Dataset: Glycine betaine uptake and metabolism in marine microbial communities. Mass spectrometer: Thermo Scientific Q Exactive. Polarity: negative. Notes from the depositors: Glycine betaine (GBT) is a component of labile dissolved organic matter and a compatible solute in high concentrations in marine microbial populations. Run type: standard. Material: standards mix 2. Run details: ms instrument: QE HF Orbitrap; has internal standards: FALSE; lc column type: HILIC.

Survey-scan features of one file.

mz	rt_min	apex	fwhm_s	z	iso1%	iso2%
60.9566	18.42	2.8e5	30	-	-	-
80.9155	18.42	9.1e4	6	-	-	-
116.9333	18.42	8.4e4	9	-	-	-
60.8695	18.44	7.5e5	24	-	-	-
61.1145	18.44	7.4e5	47	-	-	-
159.0667	18.44	3.9e5	14	-	-	-
107.0433	18.44	3.7e5	36	-	-	-
61.0024	18.44	2.5e5	12	-	-	-
166.0615	18.44	2.1e5	19	-	-	-
94.0286	18.44	1.6e5	9	-	-	-
119.0240	18.44	1.5e5	16	-	-	-
61.0049	18.46	1.9e5	11	-	-	-
227.8688	18.46	1.8e5	12	-	-	-
100.0393	18.46	1.3e5	17	-	-	-
272.9244	18.46	1.0e5	8	-	-	-
175.0618	18.47	4.5e5	17	-	-	-
137.0346	18.47	2.0e5	21	-	-	-
139.0503	18.47	1.2e5	9	-	-	-
100.0029	18.47	1.1e5	12	-	-	-
138.0187	18.47	9.9e4	18	-	-	-
66.0085	18.49	6.4e5	9	-	-	-
82.0398	18.49	4.7e5	10	-	-	-
76.0027	18.49	2.7e5	8	-	-	-
72.9919	18.49	1.7e5	11	-	-	-
94.0035	18.49	1.7e5	10	-	-	-
140.0456	18.49	1.2e5	12	-	-	-
96.0555	18.49	1.2e5	15	-	-	-
108.0555	18.49	8.4e4	11	-	-	-
188.9538	18.50	1.3e5	30	-	-	-
96.0080	18.52	1.2e5	32	-	-	-
166.0535	18.52	1.1e5	11	-	-	-
322.9187	18.52	8.6e4	9	-	-	-
114.9351	18.54	1.4e5	73	-	-	-
213.0732	18.54	1.4e5	9	-	-	-
133.9841	18.55	1.3e5	70	-	-	-
101.0344	18.55	1.0e5	23	-	-	-
105.9348	18.55	8.6e4	5	-	-	-
122.0349	18.57	8.1e5	11	-	-	-
163.0617	18.57	6.9e5	6	-	-	-
110.0348	18.57	4.2e5	16	-	-	-
